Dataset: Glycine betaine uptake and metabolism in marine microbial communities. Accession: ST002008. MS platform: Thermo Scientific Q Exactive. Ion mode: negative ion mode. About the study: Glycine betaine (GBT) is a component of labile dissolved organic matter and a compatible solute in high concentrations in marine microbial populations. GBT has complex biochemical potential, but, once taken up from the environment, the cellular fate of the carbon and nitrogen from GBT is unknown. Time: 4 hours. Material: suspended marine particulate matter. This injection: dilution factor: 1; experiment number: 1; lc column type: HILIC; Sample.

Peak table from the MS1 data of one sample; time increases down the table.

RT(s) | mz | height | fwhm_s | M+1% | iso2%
1011 | 268.9189 | 1.0e5 | 9 | - | -
1012 | 156.0560 | 1.0e5 | 10 | - | -
1012 | 166.0535 | 9.7e4 | 7 | - | -
1012 | 60.8696 | 6.2e5 | 7 | - | -
1012 | 60.9566 | 3.0e5 | 36 | - | -
1012 | 265.9103 | 1.8e5 | 11 | - | -
1012 | 256.9111 | 9.5e4 | 8 | - | -
1013 | 118.0400 | 4.5e5 | 13 | - | -
1013 | 160.0509 | 2.3e5 | 18 | - | -
1013 | 133.0397 | 2.3e5 | 20 | - | -
1013 | 94.0287 | 1.3e5 | 19 | - | -
1015 | 187.0620 | 2.1e5 | 24 | - | -
1015 | 116.0244 | 1.9e5 | 18 | - | -
1015 | 174.0667 | 1.9e5 | 11 | - | -
1015 | 210.0782 | 1.7e5 | 10 | - | -
1016 | 100.9845 | 3.3e5 | 177 | - | -
1017 | 198.0781 | 2.0e5 | 16 | - | -
1017 | 216.0889 | 1.8e5 | 20 | - | -
1017 | 123.0189 | 1.2e5 | 10 | - | -
1018 | 149.0460 | 2.6e5 | 18 | - | -
1018 | 248.9225 | 1.5e5 | 17 | - | -
1018 | 191.0935 | 1.4e5 | 12 | - | -
1019 | 202.0730 | 2.6e5 | 18 | - | -
1019 | 60.9574 | 2.4e5 | 9 | - | -
1019 | 140.0456 | 1.5e5 | 13 | - | -
1019 | 174.9737 | 1.3e5 | 12 | - | -
1019 | 89.0233 | 1.2e5 | 7 | - | -
1019 | 135.0303 | 1.2e5 | 14 | - | -
1020 | 82.0287 | 5.4e5 | 11 | - | -
1020 | 129.0912 | 1.4e5 | 18 | - | -
1021 | 107.0373 | 1.4e5 | 8 | - | -
1023 | 90.0086 | 3.1e5 | 24 | - | -
1023 | 157.0115 | 1.4e5 | 10 | - | -
1023 | 110.0431 | 1.3e5 | 8 | - | -
1024 | 60.8695 | 6.3e5 | 8 | - | -
1024 | 228.9321 | 8.8e4 | 18 | - | -
1025 | 161.0825 | 1.4e5 | 8 | - | -
1026 | 165.0187 | 1.5e5 | 44 | - | -
1027 | 280.9057 | 2.1e5 | 32 | - | -
1027 | 162.9592 | 1.1e5 | 7 | - | -
1029 | 99.0188 | 3.1e5 | 18 | - | -
1029 | 125.0346 | 3.0e5 | 7 | - | -
1029 | 101.0344 | 1.1e5 | 13 | - | -
1029 | 338.8965 | 1.0e5 | 13 | - | -
1030 | 214.9335 | 1.1e5 | 9 | - | -
1030 | 171.1385 | 1.6e5 | 14 | - | -
1030 | 322.9189 | 1.3e5 | 11 | - | -
1031 | 265.9104 | 2.0e5 | 23 | - | -
1031 | 105.9348 | 1.5e5 | 43 | - | -
1033 | 121.0509 | 6.6e5 | 10 | - | -
1033 | 81.0446 | 6.3e5 | 7 | - | -
1033 | 159.0669 | 6.0e5 | 7 | - | -
1033 | 133.0510 | 6.0e5 | 6 | - | -
1033 | 150.0664 | 5.8e5 | 4 | - | -
1033 | 108.0192 | 5.6e5 | 6 | - | -
1033 | 157.0512 | 5.5e5 | 5 | - | -
1033 | 124.0507 | 5.5e5 | 4 | - | -
1033 | 123.0554 | 5.4e5 | 5 | - | -
1033 | 175.0620 | 5.1e5 | 4 | - | -
1033 | 111.0553 | 4.8e5 | 8 | - | -
1033 | 186.0780 | 4.7e5 | 30 | - | -
1033 | 121.0397 | 4.2e5 | 8 | - | -
1033 | 138.0664 | 4.2e5 | 14 | - | -
1033 | 177.0776 | 4.0e5 | 10 | - | -
1033 | 162.0666 | 3.8e5 | 8 | - | -
1033 | 93.0083 | 3.7e5 | 9 | - | -
1033 | 198.0782 | 3.5e5 | 9 | - | -
1033 | 189.0776 | 3.2e5 | 6 | - | -
1033 | 111.0189 | 3.2e5 | 12 | - | -
1033 | 172.0621 | 3.0e5 | 6 | - | -
1033 | 116.0244 | 2.8e5 | 9 | - | -
1033 | 137.0347 | 2.7e5 | 12 | - | -
1033 | 173.0826 | 2.6e5 | 9 | - | -
1033 | 190.0729 | 2.6e5 | 27 | - | -
1033 | 160.0508 | 2.6e5 | 12 | - | -
1033 | 96.0080 | 2.2e5 | 9 | - | -
1033 | 100.0393 | 2.2e5 | 16 | - | -
1033 | 146.0715 | 1.9e5 | 36 | - | -
1033 | 119.0604 | 1.5e5 | 9 | - | -
1033 | 133.9841 | 1.4e5 | 36 | - | -
1033 | 210.0782 | 1.2e5 | 10 | - | -
1034 | 112.9982 | 1.5e5 | 21 | - | -
1034 | 101.0345 | 1.2e5 | 18 | - | -
1035 | 98.9657 | 1.2e5 | 15 | - | -
1037 | 213.0739 | 1.8e5 | 9 | - | -
1039 | 66.0086 | 2.0e5 | 6 | - | -
1039 | 101.0233 | 1.7e5 | 110 | - | -
1039 | 60.9722 | 1.3e5 | 11 | - | -
1040 | 94.9795 | 6.0e5 | 38 | - | -
1040 | 339.9044 | 1.3e5 | 30 | - | -
1041 | 72.0079 | 1.8e5 | 47 | - | -
1042 | 61.0031 | 3.3e5 | 13 | - | -
1042 | 137.9396 | 1.2e5 | 8 | - | -
1043 | 114.9352 | 2.0e5 | 99 | - | -
1043 | 240.9463 | 1.2e5 | 6 | - | -
1043 | 322.9187 | 1.1e5 | 5 | - | -
1043 | 190.0728 | 8.1e4 | 8 | - | -
1044 | 214.0807 | 2.2e5 | 8 | - | -
1045 | 256.9468 | 1.7e5 | 46 | - | -
1045 | 198.9556 | 1.3e5 | 27 | - | -
1047 | 203.9284 | 7.6e4 | 9 | - | -
1049 | 304.9207 | 1.9e5 | 34 | - | -
1050 | 61.0169 | 4.9e5 | 13 | - | -
1050 | 60.9575 | 1.9e5 | 6 | - | -
1050 | 113.0346 | 1.8e5 | 9 | - | -
1050 | 80.0106 | 1.7e5 | 90 | - | -
1050 | 100.0394 | 1.0e5 | 7 | - | -
1051 | 61.0270 | 3.5e5 | 44 | - | -
1051 | 125.0346 | 2.6e5 | 14 | - | -
1051 | 96.0556 | 1.3e5 | 16 | - | -
1051 | 216.0888 | 1.2e5 | 9 | - | -
1051 | 117.0183 | 1.1e5 | 26 | - | -
1052 | 60.8695 | 5.4e5 | 5 | - | -
1052 | 249.9216 | 1.7e5 | 7 | - | -
1052 | 174.9738 | 1.0e5 | 11 | - | -
1052 | 173.9770 | 9.9e4 | 6 | - | -
1054 | 198.0781 | 1.7e5 | 29 | - | -
1054 | 210.0782 | 1.6e5 | 15 | - | -
1054 | 141.0005 | 1.0e5 | 8 | - | -
1054 | 166.0535 | 9.9e4 | 6 | - | -
1057 | 100.0393 | 1.5e5 | 18 | - | -
1057 | 171.1383 | 1.3e5 | 6 | - | -
1058 | 68.0130 | 6.6e5 | 5 | - | -
1058 | 146.0351 | 1.6e5 | 17 | - | -
1058 | 129.0912 | 1.6e5 | 44 | - | -
1058 | 96.0080 | 1.4e5 | 9 | - | -
1058 | 164.0457 | 1.1e5 | 13 | - | -
1060 | 90.0086 | 4.7e5 | 9 | - | -
1060 | 93.0083 | 2.9e5 | 8 | - | -
1060 | 184.0622 | 1.7e5 | 9 | - | -
1060 | 173.0462 | 1.7e5 | 13 | - | -
1060 | 173.0825 | 1.7e5 | 18 | - | -
1060 | 249.9703 | 1.1e5 | 23 | - | -
1061 | 206.9522 | 1.9e5 | 21 | - | -
1061 | 256.9113 | 1.8e5 | 29 | - | -
1061 | 268.9191 | 1.3e5 | 9 | - | -
1062 | 165.0187 | 1.5e5 | 24 | - | -
1062 | 216.0889 | 1.4e5 | 14 | - | -
1063 | 248.9224 | 1.7e5 | 31 | - | -
1063 | 213.0734 | 1.5e5 | 8 | - | -
1064 | 188.0572 | 1.2e5 | 7 | - | -
1064 | 304.9207 | 1.7e5 | 5 | - | -
1065 | 227.9050 | 2.3e5 | 29 | - | -
1065 | 188.9539 | 1.6e5 | 77 | - | -
1065 | 101.0345 | 1.0e5 | 5 | - | -
1067 | 60.8695 | 6.9e5 | 9 | - | -
1067 | 138.0187 | 1.8e5 | 5 | - | -
1067 | 214.9336 | 1.3e5 | 9 | - | -
1069 | 123.9010 | 1.3e5 | 16 | - | -
1069 | 166.0536 | 1.0e5 | 10 | - | -
1070 | 162.9593 | 1.3e5 | 9 | - | -
1072 | 60.9667 | 5.7e5 | 7 | - | -
1072 | 152.0458 | 1.5e5 | 8 | - | -
1072 | 174.9737 | 8.1e4 | 7 | - | -
1073 | 96.0080 | 1.2e5 | 8 | - | -
1073 | 84.0191 | 9.8e4 | 8 | - | -
1074 | 190.0730 | 1.9e5 | 12 | - | -
1074 | 96.0557 | 1.4e5 | 23 | - | -
1074 | 198.9556 | 1.3e5 | 23 | - | -
1076 | 123.9010 | 1.4e5 | 9 | - | -
1078 | 87.0188 | 1.8e5 | 85 | - | -
1078 | 203.9286 | 1.4e5 | 4 | - | -
1078 | 171.1384 | 1.2e5 | 15 | - | -
1078 | 88.0392 | 9.8e4 | 14 | - | -
1079 | 111.0189 | 1.5e5 | 10 | - | -
1080 | 322.9191 | 1.5e5 | 28 | - | -
1083 | 119.0241 | 1.8e5 | 41 | - | -
1083 | 150.0300 | 1.1e5 | 16 | - | -
1085 | 257.9216 | 1.2e5 | 11 | - | -
1086 | 61.0168 | 6.6e5 | 8 | - | -
1086 | 171.0669 | 5.7e5 | 5 | - | -
1086 | 157.0512 | 5.7e5 | 5 | - | -
1086 | 134.0350 | 5.5e5 | 12 | - | -
1086 | 118.0401 | 5.4e5 | 4 | - | -
1086 | 90.0086 | 5.2e5 | 6 | - | -
1086 | 175.0619 | 5.2e5 | 5 | - | -
1086 | 159.0669 | 4.9e5 | 9 | - | -
1086 | 133.0510 | 4.9e5 | 10 | - | -
1086 | 147.0669 | 3.9e5 | 5 | - | -
1086 | 121.0397 | 3.1e5 | 12 | - | -
1086 | 160.0509 | 2.5e5 | 9 | - | -
1086 | 161.0462 | 2.2e5 | 9 | - | -
1086 | 146.0716 | 2.2e5 | 8 | - | -
1086 | 190.0731 | 2.1e5 | 16 | - | -
1086 | 173.0462 | 2.0e5 | 18 | - | -
1086 | 216.0890 | 1.9e5 | 9 | - | -
1086 | 225.0894 | 1.8e5 | 6 | - | -
1087 | 95.0240 | 4.8e5 | 12 | - | -
1087 | 149.0461 | 3.2e5 | 8 | - | -
1087 | 198.0782 | 2.5e5 | 8 | - | -
1087 | 144.0558 | 1.9e5 | 18 | - | -
1087 | 134.0715 | 1.7e5 | 16 | - | -
1087 | 108.0556 | 1.4e5 | 10 | - | -
1087 | 210.0783 | 1.3e5 | 9 | - | -
1087 | 127.0503 | 1.1e5 | 7 | - | -
1088 | 61.0041 | 2.9e5 | 21 | - | -
1088 | 210.0592 | 1.8e5 | 50 | - | -
1089 | 87.0188 | 1.5e5 | 28 | - | -
1089 | 138.0188 | 1.4e5 | 21 | - | -
1091 | 304.9205 | 1.5e5 | 13 | - | -
1091 | 101.0345 | 1.4e5 | 16 | - | -
1092 | 76.0028 | 3.0e5 | 18 | - | -
1092 | 268.9190 | 1.6e5 | 10 | - | -
1093 | 60.8695 | 6.3e5 | 12 | - | -
1093 | 96.0080 | 1.8e5 | 48 | - | -
1093 | 112.9982 | 1.0e5 | 9 | - | -
1094 | 72.0079 | 1.8e5 | 73 | - | -
1094 | 248.9224 | 1.8e5 | 14 | 53 | -
1096 | 100.0030 | 1.2e5 | 19 | - | -
1097 | 227.8988 | 1.9e5 | 7 | - | -
1098 | 280.9058 | 1.8e5 | 26 | - | -
1098 | 174.9738 | 1.2e5 | 9 | - | -
1099 | 114.0186 | 2.5e5 | 77 | - | -
1099 | 63.9995 | 1.4e5 | 6 | - | -
1099 | 214.9333 | 9.2e4 | 8 | - | -
1100 | 203.9284 | 1.6e5 | 9 | - | -
1101 | 65.9972 | 2.8e5 | 24 | - | -
1101 | 128.0343 | 9.1e4 | 9 | - | -
1101 | 115.0138 | 8.4e4 | 11 | - | -
1104 | 140.9647 | 4.0e5 | 386 | - | -
1104 | 97.0396 | 3.2e5 | 25 | - | -
1104 | 322.9186 | 1.2e5 | 7 | - | -
1105 | 60.9567 | 3.2e5 | 7 | - | -
1105 | 256.9112 | 1.6e5 | 42 | - | -
1106 | 61.0164 | 5.1e5 | 5 | - | -
1106 | 138.0188 | 1.8e5 | 7 | - | -
1107 | 60.8695 | 6.3e5 | 12 | - | -
1107 | 61.0027 | 3.7e5 | 8 | - | -
1107 | 108.0192 | 2.8e5 | 25 | - | -
1107 | 69.0082 | 1.6e5 | 10 | - | -
1108 | 92.0243 | 6.8e5 | 14 | - | -
1108 | 66.0086 | 5.3e5 | 18 | - | -
1108 | 162.0665 | 5.2e5 | 5 | - | -
1108 | 177.0775 | 4.5e5 | 6 | - | -
1108 | 110.0349 | 4.1e5 | 15 | - | -
1108 | 146.0351 | 2.6e5 | 16 | - | -
1108 | 166.0616 | 1.9e5 | 7 | - | -
1108 | 152.0458 | 1.8e5 | 13 | - | -
1108 | 127.0502 | 1.8e5 | 18 | - | -
1108 | 113.0346 | 1.7e5 | 9 | - | -
1108 | 120.0192 | 1.6e5 | 7 | - | -
1108 | 139.0504 | 1.4e5 | 9 | - | -
1108 | 112.9982 | 1.4e5 | 27 | - | -
1109 | 186.0780 | 5.1e5 | 5 | - | -
1109 | 149.0460 | 3.8e5 | 8 | - | -
1110 | 175.0620 | 5.9e5 | 7 | - | -
1110 | 150.0664 | 5.8e5 | 7 | - | -
1110 | 189.0777 | 5.3e5 | 6 | - | -
1110 | 187.0620 | 4.8e5 | 9 | - | -
1110 | 159.0669 | 4.8e5 | 10 | - | -
1110 | 172.0623 | 4.6e5 | 4 | - | -
1110 | 161.0461 | 4.1e5 | 5 | - | -
1110 | 93.0083 | 3.9e5 | 6 | - | -
1110 | 133.0398 | 3.8e5 | 7 | - | -
1110 | 119.0240 | 3.7e5 | 8 | - | -
1110 | 144.0559 | 3.5e5 | 5 | - | -
1110 | 160.0509 | 3.4e5 | 14 | - | -
1110 | 173.0462 | 3.4e5 | 5 | - | -
1110 | 190.0731 | 3.2e5 | 4 | - | -
1110 | 201.0778 | 3.0e5 | 7 | - | -
1110 | 202.0731 | 2.8e5 | 14 | - | -
1110 | 164.0458 | 2.7e5 | 7 | - | -
1110 | 146.0715 | 2.7e5 | 10 | - | -
1110 | 137.0348 | 2.7e5 | 5 | - | -
1110 | 173.0826 | 2.4e5 | 9 | - | -
1110 | 94.0287 | 2.0e5 | 17 | - | -
1110 | 191.0935 | 1.7e5 | 9 | - | -
1110 | 123.0190 | 1.7e5 | 8 | - | -
1110 | 210.0783 | 1.6e5 | 17 | - | -
1111 | 61.0042 | 4.1e5 | 10 | - | -
1111 | 84.0192 | 1.8e5 | 9 | - | -
1111 | 80.0106 | 1.4e5 | 27 | - | -
1112 | 248.9224 | 1.7e5 | 12 | - | -
1112 | 100.0393 | 1.7e5 | 64 | - | -
1112 | 88.0028 | 1.7e5 | 48 | - | -
1112 | 214.9334 | 1.3e5 | 6 | - | -
1113 | 285.9066 | 1.1e5 | 11 | - | -
1114 | 94.9795 | 6.2e5 | 225 | - | -
1114 | 213.0736 | 1.4e5 | 13 | - | -
1115 | 148.9611 | 3.1e5 | 78 | - | -
1115 | 205.1595 | 2.1e5 | 13 | - | -
1115 | 265.9104 | 2.0e5 | 39 | - | -
1116 | 138.0664 | 1.4e5 | 4 | - | -
1116 | 230.9670 | 1.2e5 | 4 | - | -
1116 | 141.0005 | 1.1e5 | 12 | - | -
1116 | 198.9557 | 1.1e5 | 17 | - | -
1117 | 256.9468 | 1.8e5 | 89 | - | -
1117 | 98.9657 | 1.4e5 | 34 | - | -
1117 | 249.9212 | 9.1e4 | 8 | - | -
1118 | 272.9246 | 1.7e5 | 99 | - | -
1119 | 171.1383 | 1.4e5 | 22 | - | -
1120 | 63.9995 | 1.7e5 | 9 | - | -
1120 | 249.4228 | 1.6e5 | 5 | - | -
1120 | 117.0182 | 1.5e5 | 24 | - | -
1122 | 89.0134 | 1.5e5 | 8 | - | -
1122 | 128.0343 | 1.3e5 | 9 | - | -
1123 | 60.9671 | 4.7e5 | 9 | - | -
1124 | 67.0290 | 1.5e5 | 10 | - | -
1124 | 96.0556 | 1.2e5 | 11 | - | -
1125 | 236.9150 | 1.1e5 | 8 | - | -
1125 | 257.9216 | 1.1e5 | 13 | - | -
1126 | 227.9032 | 2.5e5 | 46 | - | -
1126 | 89.0232 | 1.0e5 | 5 | - | -
1127 | 60.9667 | 6.4e5 | 9 | - | -
1127 | 160.0509 | 1.9e5 | 9 | - | -
1127 | 152.0457 | 1.4e5 | 14 | - | -
1128 | 171.1384 | 1.8e5 | 19 | - | -
1129 | 63.9995 | 1.9e5 | 12 | - | -
1129 | 190.0731 | 1.7e5 | 11 | - | -
1129 | 202.0731 | 1.7e5 | 21 | - | -
1129 | 133.0398 | 1.5e5 | 15 | - | -
1129 | 179.0568 | 1.0e5 | 11 | - | -
1129 | 141.0006 | 8.9e4 | 7 | - | -
1130 | 116.0244 | 1.2e5 | 13 | - | -
1130 | 198.9556 | 1.1e5 | 9 | - | -
1131 | 60.9787 | 2.6e5 | 31 | - | -
1131 | 129.0911 | 1.2e5 | 13 | - | -
1132 | 230.9671 | 9.1e4 | 8 | - | -
1133 | 227.8992 | 2.2e5 | 29 | - | -
1133 | 138.0188 | 1.3e5 | 26 | - | -
1134 | 133.9841 | 1.7e5 | 78 | - | -
1134 | 248.9224 | 1.8e5 | 11 | - | -
1134 | 114.9352 | 1.5e5 | 64 | - | -
1134 | 123.0190 | 8.9e4 | 8 | - | -
1135 | 101.0233 | 2.1e5 | 35 | - | -
1135 | 222.9147 | 1.1e5 | 11 | - | -
1136 | 94.0287 | 1.4e5 | 13 | - | -
1136 | 105.9348 | 1.1e5 | 7 | - | -
1137 | 188.9539 | 1.4e5 | 11 | - | -
1137 | 96.0556 | 1.4e5 | 8 | - | -
1138 | 117.0182 | 1.9e5 | 11 | - | -
1138 | 245.9139 | 1.3e5 | 9 | - | -
1139 | 60.8696 | 5.9e5 | 7 | - | -
1139 | 129.0912 | 1.6e5 | 10 | - | -
1140 | 239.9234 | 9.7e4 | 16 | - | -
1141 | 157.0512 | 4.7e5 | 6 | - | -
1141 | 146.0715 | 1.5e5 | 19 | - | -
1141 | 119.0241 | 1.5e5 | 9 | - | -
1141 | 80.0106 | 1.4e5 | 9 | - | -
1141 | 188.0573 | 1.2e5 | 7 | - | -
1141 | 141.0005 | 9.7e4 | 8 | - | -
1142 | 66.0086 | 6.8e5 | 5 | - | -
1142 | 122.0349 | 5.4e5 | 6 | - | -
1142 | 95.0239 | 5.1e5 | 9 | - | -
1142 | 110.0349 | 4.3e5 | 4 | - | -
1142 | 138.0663 | 3.7e5 | 22 | - | -
1142 | 108.0193 | 3.6e5 | 30 | - | -
1142 | 125.0346 | 2.9e5 | 10 | - | -
1142 | 65.9972 | 2.8e5 | 9 | - | -
1142 | 111.0189 | 2.8e5 | 8 | - | -
1142 | 203.9286 | 1.7e5 | 9 | - | -
1142 | 274.9096 | 1.3e5 | 6 | - | -
1142 | 165.0775 | 1.3e5 | 18 | - | -
1143 | 227.9032 | 2.0e5 | 13 | - | -
1144 | 265.9104 | 1.5e5 | 10 | - | -
1145 | 61.0368 | 1.7e5 | 11 | - | -
1145 | 249.9703 | 8.4e4 | 8 | - | -
1148 | 82.0287 | 6.7e5 | 8 | - | -
1148 | 95.0240 | 5.3e5 | 5 | - | -
1148 | 99.0189 | 3.4e5 | 30 | - | -
1148 | 125.0346 | 3.1e5 | 4 | - | -
1148 | 137.0347 | 2.5e5 | 20 | - | -
1148 | 69.0083 | 2.5e5 | 7 | - | -
1148 | 190.0730 | 2.3e5 | 25 | - | -
1148 | 119.0241 | 1.7e5 | 17 | - | -
1148 | 134.0715 | 1.7e5 | 6 | - | -
1148 | 96.0556 | 1.6e5 | 6 | - | -
1148 | 113.0346 | 1.6e5 | 41 | - | -
1149 | 232.9243 | 9.6e4 | 9 | - | -
1150 | 65.9972 | 3.4e5 | 17 | - | -
1150 | 202.0730 | 2.8e5 | 5 | - | -
1150 | 96.0080 | 2.0e5 | 32 | - | -
1150 | 160.0620 | 1.8e5 | 6 | - | -
1150 | 164.0458 | 1.6e5 | 14 | - | -
1150 | 117.0183 | 9.9e4 | 6 | - | -
1150 | 173.9770 | 9.0e4 | 11 | - | -
1151 | 88.0392 | 9.0e4 | 6 | - | -
1151 | 60.8695 | 6.6e5 | 15 | - | -
1151 | 257.9216 | 1.5e5 | 7 | - | -
1152 | 94.0287 | 1.7e5 | 18 | - | -
1154 | 60.9666 | 6.5e5 | 7 | - | -
1154 | 322.9189 | 1.1e5 | 10 | - | -
1154 | 85.0284 | 1.1e5 | 11 | - | -
1155 | 133.9841 | 1.8e5 | 48 | - | -
1155 | 129.0911 | 1.7e5 | 6 | - | -
1155 | 63.9995 | 1.6e5 | 17 | - | -
1155 | 89.0233 | 9.4e4 | 11 | - | -
1156 | 80.0106 | 1.6e5 | 22 | - | -
1156 | 100.0029 | 1.5e5 | 7 | - | -
1158 | 172.0623 | 2.2e5 | 26 | - | -
1158 | 76.0028 | 2.2e5 | 17 | - | -
1158 | 139.0504 | 2.1e5 | 17 | - | -
1158 | 135.0555 | 2.0e5 | 19 | - | -
1158 | 84.0192 | 1.5e5 | 6 | - | -
1158 | 133.0592 | 1.2e5 | 7 | - | -
1159 | 122.9666 | 1.1e5 | 9 | - | -
1159 | 214.9338 | 8.9e4 | 10 | - | -
1160 | 245.9139 | 1.4e5 | 8 | - | -
1161 | 157.0512 | 6.4e5 | 4 | - | -
1161 | 130.0401 | 6.4e5 | 6 | - | -
